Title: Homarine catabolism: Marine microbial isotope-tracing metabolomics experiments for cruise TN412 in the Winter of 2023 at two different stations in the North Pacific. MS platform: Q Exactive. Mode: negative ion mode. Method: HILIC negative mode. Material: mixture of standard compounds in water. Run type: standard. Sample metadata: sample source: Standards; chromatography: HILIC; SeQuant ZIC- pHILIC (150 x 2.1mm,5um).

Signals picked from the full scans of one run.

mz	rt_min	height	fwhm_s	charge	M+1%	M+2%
117.055	10.06	9.7e4	11	-	-	-
242.104	10.06	4.2e4	17	-	-	-
113.023	10.06	2.7e4	5	-	-	-
199.170	10.07	6.0e4	25	-	-	-
107.049	10.07	3.7e4	12	-	-	-
114.547	10.09	7.4e4	11	-	-	-
235.953	10.09	4.3e4	24	-	-	-
123.871	10.09	3.4e4	8	-	-	-
61.027	10.10	8.3e4	18	-	-	-
441.192	10.12	4.7e4	9	-	-	-
112.998	10.12	4.3e4	9	-	-	-
161.045	10.12	3.8e4	19	-	-	-
93.017	10.12	3.4e4	7	-	-	-
99.044	10.12	3.4e4	24	-	-	-
129.055	10.15	5.9e4	90	-	-	-
228.070	10.15	5.2e4	14	-	-	-
100.039	10.15	3.7e4	23	-	-	-
156.954	10.16	3.1e4	4	-	-	-
134.972	10.18	4.3e4	17	-	-	-
155.946	10.18	3.7e4	24	-	-	-
125.899	10.18	3.2e4	19	-	-	-
107.035	10.21	9.5e4	8	-	-	-
132.056	10.21	7.8e4	8	-	-	-
312.012	10.21	6.7e4	14	-	-	-
222.915	10.22	5.8e4	18	-	-	-
166.957	10.24	5.5e4	28	-	-	-
169.086	10.24	4.9e4	5	-	-	-
346.872	10.25	6.5e4	15	-	-	-
246.981	10.25	5.0e4	12	-	-	-
232.925	10.25	4.9e4	17	-	-	-
180.958	10.25	3.7e4	17	-	-	-
83.024	10.27	1.5e5	8	-	-	-
210.931	10.27	7.0e4	7	-	-	-
224.013	10.27	5.3e4	6	-	-	-
120.056	10.27	4.4e4	6	-	-	-
91.029	10.28	8.6e4	8	-	-	-
96.969	10.28	7.5e4	15	-	-	-
328.925	10.28	4.7e4	23	-	-	-
61.009	10.28	4.2e4	8	-	-	-
151.039	10.28	3.9e4	10	-	-	-
163.061	10.28	3.5e4	5	-	-	-
157.012	10.28	3.5e4	6	-	-	-
171.066	10.28	3.0e4	5	-	-	-
103.028	10.28	2.7e4	9	-	-	-
208.934	10.30	1.6e5	9	-	-	-
246.057	10.30	8.7e4	9	-	-	-
92.024	10.30	7.7e4	7	-	-	-
249.098	10.30	6.3e4	13	-	-	-
172.007	10.30	4.1e4	5	-	-	-
226.926	10.31	3.6e4	26	-	-	-
98.966	10.31	2.9e4	5	-	-	-
287.078	10.33	1.0e5	16	-	-	-
141.016	10.33	3.9e4	10	-	-	-
222.098	10.34	1.3e5	12	-	-	-
215.092	10.34	6.3e4	18	-	-	-
159.066	10.34	3.4e4	15	-	-	-
215.083	10.34	2.9e4	11	-	-	-
144.975	10.36	4.5e4	18	-	-	-
348.870	10.36	4.4e4	11	-	-	-
242.104	10.36	3.2e4	11	-	-	-
284.118	10.36	2.8e4	7	-	-	-
113.060	10.38	8.1e4	6	-	-	-
161.045	10.38	4.6e4	38	-	-	-
78.966	10.38	3.4e4	18	-	-	-
132.867	10.38	2.5e4	5	-	-	-
201.100	10.39	9.2e4	9	-	-	-
114.935	10.39	3.9e4	22	-	-	-
123.901	10.41	9.4e4	42	-	-	-
197.042	10.41	3.5e4	9	-	-	-
157.050	10.42	1.5e5	21	-	-	-
260.114	10.42	7.9e4	22	-	-	-
144.102	10.44	1.0e5	10	-	-	-
79.956	10.44	3.4e4	9	-	-	-
138.019	10.47	3.2e4	11	-	-	-
140.071	10.50	5.2e4	35	-	-	-
241.069	10.53	1.9e5	13	-	-	-
83.013	10.53	6.3e4	25	-	-	-
61.027	10.56	8.0e4	37	-	-	-
220.032	10.56	3.9e4	6	-	-	-
351.067	10.56	3.7e4	8	-	-	-
186.020	10.57	1.1e5	14	-	-	-
179.018	10.57	8.5e4	13	-	-	-
368.125	10.57	7.3e4	15	-	-	-
337.063	10.57	5.9e4	6	-	-	-
143.070	10.57	3.7e4	18	-	-	-
338.004	10.59	1.7e5	10	-	-	-
322.083	10.59	1.7e5	9	-	-	-
114.030	10.59	8.3e4	12	-	-	-
61.036	10.59	7.5e4	12	-	-	-
284.983	10.59	3.4e4	10	-	-	-
109.541	10.60	6.0e4	6	-	-	-
293.176	10.60	3.9e4	9	-	-	-
97.003	10.62	1.7e5	15	-	-	-
83.024	10.62	1.7e5	4	-	-	-
91.029	10.62	8.9e4	15	-	-	-
344.065	10.62	8.4e4	8	-	-	-
248.021	10.62	5.4e4	9	-	-	-
353.083	10.62	3.8e4	9	-	-	-
375.127	10.62	3.7e4	12	-	-	-
346.872	10.63	4.2e4	7	-	-	-
242.104	10.65	4.9e4	11	-	-	-
133.032	10.66	2.4e4	7	-	-	-
138.019	10.69	4.4e4	37	-	-	-
134.046	10.71	8.7e4	17	-	-	-
339.904	10.71	5.2e4	26	-	-	-
767.237	10.72	3.2e4	10	-	-	-
184.007	10.74	4.0e4	44	-	-	-
155.946	10.74	3.4e4	5	-	-	-
427.078	10.75	1.3e5	11	-	-	-
235.953	10.75	4.3e4	14	-	-	-
385.110	10.77	9.9e4	16	-	-	-
228.070	10.77	4.2e4	28	-	-	-
141.000	10.78	1.2e5	25	-	-	-
194.939	10.78	8.2e4	18	-	-	-
226.923	10.80	3.9e4	5	-	-	-
61.004	10.81	6.3e4	11	-	-	-
239.140	10.81	5.2e4	47	-	-	-
188.939	10.83	1.6e5	19	-	-	-
212.132	10.83	6.5e4	78	-	-	-
312.012	10.83	6.5e4	15	-	-	-
135.970	10.83	5.8e4	49	-	-	-
199.170	10.83	5.5e4	31	-	-	-
140.965	10.83	5.5e4	14	-	-	-
232.924	10.83	4.7e4	18	-	-	-
122.966	10.84	1.7e5	13	-	-	-
162.959	10.84	1.6e5	16	-	-	-
272.019	10.84	6.4e4	14	-	-	-
78.966	10.84	4.0e4	34	-	-	-
61.002	10.86	1.6e5	5	-	-	-
228.932	10.86	1.1e5	12	-	-	-
206.046	10.86	9.3e4	19	-	-	-
180.958	10.86	7.8e4	16	-	-	-
174.954	10.86	7.1e4	10	-	-	-
294.904	10.86	5.1e4	8	-	-	-
337.906	10.88	1.1e5	35	-	-	-
222.915	10.88	8.9e4	11	-	-	-
78.918	10.88	4.0e4	5	-	-	-
234.932	10.88	3.9e4	8	-	-	-
82.960	10.88	3.5e4	9	-	-	-
61.027	10.89	8.7e4	13	-	-	-
134.972	10.89	4.8e4	16	-	-	-
61.036	10.91	8.1e4	22	-	-	-
114.935	10.91	5.2e4	16	-	-	-
250.037	10.91	4.7e4	11	-	-	-
287.077	10.92	9.4e4	13	-	-	-
288.008	10.92	5.7e4	7	-	-	-
430.071	10.95	7.1e4	9	-	-	-
222.036	10.97	1.4e5	10	-	-	-
80.011	10.97	1.1e5	5	-	-	-
166.957	10.97	8.7e4	21	-	-	-
148.112	10.98	5.5e4	24	-	-	-
371.149	10.98	4.4e4	10	-	-	-
334.027	11.00	5.2e4	5	-	-	-
283.629	11.00	4.6e4	31	-	-	-
266.052	11.01	1.8e5	11	-	-	-
99.008	11.01	1.1e5	15	-	-	-
343.112	11.01	7.5e4	8	-	-	-
386.107	11.03	1.4e5	8	-	-	-
408.089	11.03	1.3e5	9	-	-	-
407.120	11.03	1.2e5	7	-	-	-
265.031	11.03	1.1e5	15	-	-	-
436.126	11.03	1.0e5	13	-	-	-
414.144	11.03	9.0e4	11	-	-	-
243.036	11.03	4.1e4	10	-	-	-
451.084	11.06	1.6e5	11	-	-	-
100.039	11.06	7.4e4	39	-	-	-
377.022	11.06	6.2e4	11	-	-	-
418.990	11.06	5.3e4	11	-	-	-
199.170	11.06	5.1e4	9	-	-	-
473.066	11.07	8.7e4	13	-	-	-
112.039	11.07	2.8e4	7	-	-	-
61.027	11.09	8.1e4	28	-	-	-
91.029	11.09	4.9e4	6	-	-	-
259.014	11.10	4.6e4	8	-	-	-
94.034	11.10	4.2e4	9	-	-	-
217.072	11.12	1.1e5	13	-	-	-
71.013	11.12	1.0e5	22	-	-	-
399.003	11.12	3.1e4	9	-	-	-
247.020	11.13	1.1e5	19	-	-	-
331.002	11.13	9.5e4	18	-	-	-
283.029	11.13	4.5e4	8	-	-	-
406.903	11.15	1.2e5	15	-	-	-
98.024	11.16	1.5e5	32	-	-	-
211.279	11.16	6.0e4	19	-	-	-
226.920	11.16	4.3e4	17	-	-	-
328.925	11.18	6.5e4	44	-	-	-
201.076	11.18	5.8e4	16	-	-	-
96.984	11.18	3.7e4	16	-	-	-
141.000	11.19	1.2e5	20	-	-	-
206.046	11.19	8.5e4	11	-	-	-
114.935	11.19	4.3e4	23	-	-	-
162.959	11.21	1.7e5	22	-	-	-
235.953	11.21	5.4e4	21	-	-	-
165.040	11.21	4.1e4	6	-	-	-
214.001	11.21	3.1e4	8	-	-	-
123.885	11.21	2.5e4	13	-	-	-
171.138	11.22	5.3e4	27	-	-	-
202.033	11.22	5.2e4	8	-	-	-
180.025	11.22	3.8e4	6	-	-	-
174.008	11.22	3.0e4	8	-	-	-
259.091	11.24	1.1e5	7	-	-	-
194.939	11.24	8.7e4	20	-	-	-
245.997	11.24	7.2e4	11	-	-	-
140.032	11.24	5.9e4	10	-	-	-
203.028	11.24	5.3e4	12	-	-	-
146.965	11.24	5.1e4	23	-	-	-
78.918	11.24	4.1e4	8	-	-	-
198.023	11.24	3.6e4	6	-	-	-
125.899	11.24	3.6e4	13	-	-	-
234.932	11.25	4.9e4	13	-	-	-
133.032	11.25	3.4e4	10	-	-	-
74.024	11.27	1.0e5	10	-	-	-
156.942	11.27	1.0e5	15	-	-	-
292.017	11.27	8.5e4	10	-	-	-
158.030	11.29	4.8e4	6	-	-	-
158.043	11.29	4.8e4	9	-	-	-
272.019	11.29	4.7e4	26	-	-	-
122.967	11.30	1.9e5	22	-	-	-
228.932	11.30	1.2e5	21	-	-	-
341.109	11.30	3.5e4	22	-	-	-
135.035	11.30	3.0e4	5	-	-	-
140.965	11.32	7.2e4	18	-	-	-
194.906	11.32	3.7e4	17	-	-	-
156.954	11.32	3.4e4	13	-	-	-
145.050	11.32	3.2e4	6	-	-	-
334.050	11.33	4.9e4	8	-	-	-
239.140	11.33	4.8e4	8	-	-	-
246.930	11.33	4.3e4	18	-	-	-
171.027	11.33	4.2e4	6	-	-	-
151.039	11.33	3.2e4	14	-	-	-
61.004	11.35	7.7e4	22	-	-	-
232.925	11.35	6.1e4	25	-	-	-
77.968	11.35	4.8e4	17	-	-	-
166.957	11.36	8.0e4	15	-	-	-
180.958	11.38	1.1e5	11	-	-	-
294.904	11.38	5.1e4	17	-	-	-
80.916	11.38	4.1e4	27	-	-	-
262.907	11.38	3.6e4	17	-	-	-
228.070	11.39	4.6e4	6	-	-	-
188.939	11.41	1.4e5	23	-	-	-
222.915	11.41	7.8e4	28	-	-	-
134.972	11.41	5.4e4	17	-	-	-
102.027	11.42	1.1e5	35	-	-	-
115.039	11.44	1.8e5	9	-	-	-
141.000	11.44	1.3e5	33	-	-	-
156.942	11.44	1.3e5	11	-	-	-
173.957	11.44	9.3e4	27	-	-	-
174.954	11.44	6.8e4	19	-	-	-
155.946	11.44	5.6e4	17	-	-	-
137.021	11.44	4.2e4	8	-	-	-
251.096	11.44	4.0e4	8	-	-	-
78.966	11.45	3.6e4	18	-	-	-
93.017	11.47	3.4e4	11	-	-	-
72.008	11.47	3.1e4	8	-	-	-
61.027	11.48	9.1e4	27	-	-	-
65.013	11.48	6.4e4	6	-	-	-
176.043	11.50	1.9e5	12	-	-	-
216.036	11.50	5.0e4	10	-	-	-
239.040	11.50	4.6e4	9	-	-	-
258.009	11.52	4.4e4	9	-	-	-
283.091	11.52	3.7e4	5	-	-	-
125.899	11.52	3.7e4	12	-	-	-
170.042	11.53	6.0e4	9	-	-	-
151.039	11.53	3.3e4	6	-	-	-
152.043	11.56	1.4e5	9	-	-	-
304.016	11.56	7.6e4	8	-	-	-
128.034	11.56	7.5e4	11	-	-	-
161.045	11.56	7.0e4	37	-	-	-
328.028	11.56	6.0e4	7	-	-	-
86.024	11.56	4.5e4	38	-	-	-
169.098	11.58	1.0e5	56	-	-	-
93.045	11.58	8.8e4	16	-	-	-
110.071	11.58	7.4e4	9	-	-	-
192.036	11.58	6.0e4	7	-	-	-
283.114	11.58	5.1e4	7	-	-	-
138.019	11.58	4.9e4	35	-	-	-
284.268	11.58	4.4e4	6	-	-	-
256.096	11.59	2.0e5	12	-	-	-
203.056	11.59	8.3e4	11	-	-	-
339.904	11.59	4.8e4	48	-	-	-
387.165	11.61	9.3e4	6	-	-	-
212.019	11.61	5.1e4	5	-	-	-
226.049	11.61	4.8e4	13	-	-	-
192.988	11.62	1.2e5	15	-	-	-
475.170	11.62	1.1e5	9	-	-	-
146.024	11.62	7.1e4	28	-	-	-
219.070	11.62	5.8e4	8	-	-	-
459.124	11.62	5.2e4	9	-	-	-
226.917	11.62	4.1e4	16	-	-	-
137.035	11.64	3.9e4	13	-	-	-
200.056	11.65	5.1e4	5	-	-	-
529.177	11.68	9.0e4	11	-	-	-
497.152	11.68	5.6e4	9	-	-	-
545.223	11.68	5.5e4	10	-	-	-
274.025	11.68	4.2e4	11	-	-	-
100.039	11.68	2.9e4	5	-	-	-
61.027	11.70	8.4e4	12	-	-	-
199.170	11.70	5.0e4	25	-	-	-
577.247	11.70	4.8e4	8	-	-	-
293.176	11.70	3.6e4	7	-	-	-
123.928	11.70	3.0e4	8	-	-	-
143.555	11.71	1.3e5	12	-	-	-
551.158	11.73	6.0e4	7	-	-	-
310.091	11.73	3.6e4	5	-	-	-
214.081	11.74	2.0e5	18	-	-	-
133.050	11.74	4.2e4	13	-	-	-
91.021	11.76	1.7e5	12	-	-	-
262.031	11.76	4.1e4	14	-	-	-
332.084	11.77	1.2e5	9	-	-	-
61.036	11.77	8.1e4	31	-	-	-
354.066	11.77	7.0e4	4	-	-	-
280.042	11.77	5.3e4	17	-	-	-
346.014	11.77	5.0e4	6	-	-	-
226.915	11.77	4.1e4	18	-	-	-
339.904	11.79	3.1e4	6	-	-	-
222.915	11.80	9.6e4	11	-	-	-
169.050	11.80	5.7e4	12	-	-	-
209.043	11.82	9.7e4	12	-	-	-
125.060	11.82	5.7e4	12	-	-	-
206.046	11.82	5.6e4	7	-	-	-
134.972	11.82	4.7e4	11	-	-	-
232.924	11.82	4.7e4	17	-	-	-
156.942	11.83	1.5e5	15	-	-	-
194.939	11.83	7.1e4	13	-	-	-
174.954	11.83	6.5e4	13	-	-	-
150.937	11.83	3.0e4	7	-	-	-
91.029	11.83	3.0e4	13	-	-	-
143.070	11.85	1.9e5	15	-	-	-
162.959	11.85	1.3e5	13	-	-	-
156.964	11.85	6.2e4	16	-	-	-
262.908	11.85	6.2e4	6	-	-	-
180.958	11.85	6.0e4	15	-	-	-
235.953	11.85	4.4e4	15	-	-	-
239.140	11.85	3.3e4	10	-	-	-
106.040	11.86	1.8e5	6	-	-	-
95.975	11.86	1.1e5	84	-	-	-
188.939	11.86	1.1e5	14	-	-	-
222.936	11.86	6.0e4	7	-	-	-
96.984	11.86	3.7e4	8	-	-	-
74.993	11.88	1.2e5	30	-	-	-
231.087	11.88	5.2e4	10	-	-	-
155.946	11.88	4.0e4	20	-	-	-
114.935	11.91	6.1e4	11	-	-	-
116.971	11.91	5.4e4	9	-	-	-
146.965	11.91	4.5e4	11	-	-	-
150.947	11.91	2.9e4	14	-	-	-
172.967	11.93	6.6e4	17	-	-	-
96.959	11.93	4.7e4	7	-	-	-
201.040	11.93	4.7e4	15	-	-	-
184.937	11.93	4.2e4	11	-	-	-
165.040	11.93	3.5e4	11	-	-	-
273.008	11.94	5.1e4	11	-	-	-
207.036	11.96	1.0e5	11	-	-	-
377.145	11.96	6.8e4	11	-	-	-
128.034	11.97	1.2e5	11	-	-	-
319.027	11.97	9.9e4	12	-	-	-
263.042	11.97	5.9e4	8	-	-	-
115.003	11.97	3.9e4	13	-	-	-
127.050	11.99	1.9e5	10	-	-	-
141.000	11.99	1.3e5	19	-	-	-
201.019	11.99	4.8e4	7	-	-	-
77.968	11.99	4.1e4	24	-	-	-
119.034	11.99	3.6e4	9	-	-	-
78.958	12.00	2.0e5	24	-	-	-
195.027	12.00	1.5e5	13	-	-	-
235.020	12.00	4.7e4	11	-	-	-
111.044	12.02	1.7e5	12	-	-	-
61.027	12.02	9.4e4	19	-	-	-
347.098	12.02	8.7e4	10	-	-	-
313.113	12.02	6.9e4	7	-	-	-
341.097	12.02	6.1e4	8	-	-	-
228.932	12.04	1.3e5	8	-	-	-
155.034	12.04	1.2e5	14	-	-	-
127.039	12.04	2.9e4	8	-	-	-
383.056	12.05	1.6e5	16	-	-	-
343.064	12.05	1.4e5	14	-	-	-
221.999	12.05	1.4e5	11	-	-	-
99.008	12.05	4.0e4	19	-	-	-
269.043	12.05	4.0e4	9	-	-	-
207.027	12.05	3.4e4	6	-	-	-
141.055	12.07	1.6e5	15	-	-	-
347.011	12.07	1.0e5	12	-	-	-
305.012	12.07	7.5e4	13	-	-	-
263.097	12.07	7.4e4	15	-	-	-
299.097	12.07	5.9e4	9	-	-	-
143.034	12.07	4.6e4	18	-	-	-
327.081	12.07	4.3e4	7	-	-	-
97.065	12.08	1.8e5	14	-	-	-
193.020	12.08	7.3e4	12	-	-	-
391.125	12.08	6.6e4	7	-	-	-
185.045	12.10	1.9e5	13	-	-	-
113.035	12.10	1.6e5	12	-	-	-
157.011	12.10	4.1e4	13	-	-	-
174.946	12.10	3.0e4	7	-	-	-
487.178	12.11	1.0e5	11	-	-	-
165.019	12.13	1.5e5	97	-	-	-
153.027	12.13	1.2e5	13	-	-	-
114.935	12.13	3.7e4	9	-	-	-
114.019	12.14	7.3e4	12	-	-	-
437.106	12.16	3.6e4	14	-	-	-
